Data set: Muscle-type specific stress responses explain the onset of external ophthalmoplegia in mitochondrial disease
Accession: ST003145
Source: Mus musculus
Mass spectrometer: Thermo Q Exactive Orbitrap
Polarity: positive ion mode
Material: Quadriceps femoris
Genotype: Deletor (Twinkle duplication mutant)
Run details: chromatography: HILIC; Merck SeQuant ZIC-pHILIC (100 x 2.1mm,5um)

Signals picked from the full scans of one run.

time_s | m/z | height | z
145 | 81.070 | 4.2e5 | -
145 | 137.133 | 4.1e5 | -
145 | 361.197 | 4.0e5 | -
145 | 333.165 | 3.9e5 | -
145 | 185.129 | 3.9e5 | -
145 | 141.066 | 3.9e5 | -
145 | 206.118 | 3.3e5 | -
145 | 58.551 | 3.2e5 | -
145 | 134.096 | 3.1e5 | -
145 | 57.069 | 3.0e5 | -
145 | 57.070 | 2.8e5 | -
145 | 296.170 | 2.4e5 | -
145 | 155.118 | 2.3e5 | -
147 | 138.091 | 2.8e6 | -
147 | 270.155 | 2.7e6 | -
147 | 204.123 | 2.4e6 | -
147 | 332.243 | 2.1e6 | -
147 | 275.110 | 2.0e6 | -
147 | 319.136 | 1.8e6 | -
147 | 88.076 | 1.8e6 | -
147 | 253.128 | 1.6e6 | -
147 | 187.097 | 1.6e6 | -
147 | 288.217 | 1.6e6 | -
147 | 133.086 | 1.6e6 | -
147 | 225.110 | 1.5e6 | -
147 | 176.128 | 1.4e6 | -
147 | 89.060 | 1.4e6 | -
147 | 214.141 | 1.3e6 | -
147 | 310.178 | 1.3e6 | -
147 | 193.157 | 1.2e6 | -
147 | 169.086 | 1.2e6 | -
147 | 177.112 | 1.1e6 | -
147 | 216.160 | 1.1e6 | -
147 | 223.094 | 9.9e5 | -
147 | 182.118 | 9.3e5 | -
147 | 203.139 | 9.2e5 | -
147 | 144.102 | 8.9e5 | -
147 | 363.163 | 8.2e5 | -
147 | 116.071 | 7.6e5 | -
147 | 156.102 | 7.4e5 | -
147 | 290.233 | 7.4e5 | -
147 | 352.232 | 7.3e5 | -
147 | 358.259 | 6.8e5 | -
147 | 269.147 | 6.7e5 | -
147 | 220.154 | 6.6e5 | -
147 | 291.145 | 6.2e5 | -
147 | 185.092 | 6.0e5 | -
147 | 143.107 | 5.6e5 | -
147 | 186.113 | 5.0e5 | -
147 | 211.094 | 4.9e5 | -
147 | 104.008 | 4.9e5 | -
147 | 299.110 | 4.7e5 | -
147 | 127.075 | 4.6e5 | -
147 | 169.097 | 4.5e5 | -
147 | 286.201 | 4.4e5 | -
147 | 183.113 | 4.4e5 | -
147 | 236.033 | 4.3e5 | -
147 | 128.071 | 4.2e5 | -
147 | 238.107 | 3.9e5 | -
147 | 225.073 | 3.9e5 | -
147 | 172.097 | 3.7e5 | -
147 | 148.076 | 3.7e5 | -
147 | 70.065 | 3.4e5 | -
147 | 154.081 | 3.4e5 | -
147 | 416.213 | 2.9e5 | -
147 | 190.053 | 2.6e5 | -
147 | 163.123 | 2.6e5 | -
147 | 164.054 | 2.3e5 | -
148 | 170.118 | 2.8e6 | -
148 | 188.128 | 2.7e6 | -
148 | 247.246 | 2.5e6 | -
148 | 157.083 | 2.2e6 | -
148 | 304.212 | 1.9e6 | 1
148 | 166.086 | 1.5e6 | -
148 | 210.111 | 1.3e6 | -
148 | 215.139 | 1.3e6 | -
148 | 208.064 | 1.3e6 | -
148 | 190.107 | 1.3e6 | -
148 | 301.119 | 1.3e6 | -
148 | 209.078 | 1.3e6 | -
148 | 297.155 | 1.2e6 | -
148 | 152.084 | 1.2e6 | -
148 | 144.066 | 1.2e6 | -
148 | 279.137 | 1.1e6 | -
148 | 401.114 | 9.2e5 | -
148 | 182.048 | 8.3e5 | -
148 | 548.202 | 7.6e5 | -
148 | 160.133 | 7.5e5 | -
148 | 288.134 | 7.3e5 | -
148 | 152.071 | 7.3e5 | -
148 | 168.102 | 6.2e5 | -
148 | 116.107 | 5.9e5 | -
148 | 149.074 | 5.8e5 | -
148 | 208.097 | 5.3e5 | -
148 | 139.123 | 4.9e5 | -
148 | 440.204 | 4.7e5 | -
148 | 59.049 | 4.7e5 | -
148 | 285.095 | 4.5e5 | -
148 | 155.070 | 4.5e5 | -
148 | 330.250 | 4.2e5 | -
148 | 180.066 | 4.2e5 | -
148 | 152.128 | 4.1e5 | -
148 | 143.070 | 4.0e5 | -
148 | 243.121 | 3.7e5 | -
148 | 134.073 | 3.5e5 | -
148 | 136.076 | 3.4e5 | -
148 | 198.113 | 3.3e5 | -
148 | 168.066 | 3.2e5 | -
148 | 158.081 | 2.5e5 | -
149 | 114.091 | 2.9e6 | -
149 | 227.175 | 2.3e6 | 1
149 | 221.672 | 5.9e5 | -
149 | 423.096 | 4.6e5 | -
149 | 128.948 | 4.5e5 | -
150 | 234.077 | 1.0e6 | -
150 | 269.161 | 4.5e5 | -
151 | 74.060 | 1.4e6 | -
151 | 209.102 | 1.1e6 | -
151 | 231.084 | 9.1e5 | -
151 | 194.085 | 8.2e5 | -
151 | 232.227 | 5.4e5 | -
151 | 226.129 | 4.3e5 | -
151 | 176.038 | 2.9e5 | -
152 | 106.972 | 2.7e6 | -
152 | 283.140 | 1.0e6 | 1
152 | 201.110 | 9.6e5 | -
152 | 218.222 | 5.9e5 | -
152 | 138.055 | 2.0e5 | -
152 | 122.096 | 1.7e5 | -
152 | 147.092 | 1.5e5 | -
154 | 59.061 | 1.0e6 | -
154 | 144.982 | 2.4e5 | -
154 | 111.055 | 1.9e5 | -
154 | 188.027 | 1.5e5 | -
155 | 168.123 | 2.8e6 | 1
155 | 210.149 | 7.0e5 | -
155 | 218.201 | 5.1e5 | -
155 | 148.043 | 3.4e5 | -
155 | 137.071 | 1.9e5 | -
155 | 167.154 | 1.6e5 | -
155 | 211.119 | 1.5e5 | -
155 | 298.922 | 1.5e5 | -
156 | 104.071 | 2.1e6 | -
156 | 124.076 | 1.6e6 | 1
156 | 74.060 | 1.5e6 | -
156 | 100.076 | 1.5e6 | -
156 | 213.098 | 4.5e5 | -
156 | 169.083 | 2.7e5 | -
156 | 169.980 | 1.9e5 | -
157 | 206.139 | 2.9e6 | 1
157 | 69.070 | 1.5e6 | -
157 | 247.210 | 1.1e6 | -
157 | 102.091 | 9.1e5 | -
157 | 132.102 | 8.5e5 | -
157 | 152.100 | 3.6e5 | -
157 | 219.209 | 3.0e5 | -
157 | 295.140 | 2.7e5 | -
157 | 176.165 | 2.0e5 | -
157 | 110.096 | 1.7e5 | -
158 | 228.121 | 8.0e5 | -
158 | 245.100 | 3.8e5 | -
158 | 82.065 | 2.4e5 | -
158 | 84.081 | 2.2e5 | -
158 | 104.107 | 1.7e5 | -
158 | 196.064 | 1.6e5 | -
159 | 298.097 | 1.1e6 | 1
159 | 72.081 | 4.8e5 | -
159 | 297.922 | 1.9e5 | -
159 | 218.226 | 1.8e5 | -
159 | 150.055 | 1.8e5 | -
161 | 244.154 | 9.2e5 | 1
161 | 140.071 | 1.5e5 | -
162 | 203.008 | 5.3e5 | -
162 | 111.092 | 1.8e5 | -
163 | 224.128 | 1.9e6 | 1
163 | 402.882 | 1.8e6 | -
163 | 226.084 | 1.6e6 | 1
163 | 380.875 | 1.2e6 | -
163 | 486.865 | 8.2e5 | -
163 | 134.081 | 6.7e5 | -
163 | 128.949 | 6.7e5 | -
163 | 171.063 | 5.7e5 | -
163 | 132.077 | 2.8e5 | -
163 | 115.123 | 2.6e5 | -
163 | 128.914 | 2.4e5 | -
163 | 276.915 | 2.0e5 | -
163 | 244.035 | 1.6e5 | -
163 | 131.118 | 1.6e5 | -
163 | 147.067 | 1.6e5 | -
164 | 59.061 | 1.0e6 | -
164 | 424.864 | 6.4e5 | -
164 | 203.223 | 4.8e5 | -
164 | 632.847 | 3.4e5 | -
164 | 143.082 | 2.3e5 | -
164 | 146.060 | 2.1e5 | -
164 | 112.087 | 2.0e5 | -
165 | 114.066 | 2.5e6 | -
165 | 380.900 | 2.5e6 | -
165 | 110.060 | 1.1e6 | -
165 | 464.883 | 1.1e6 | 1
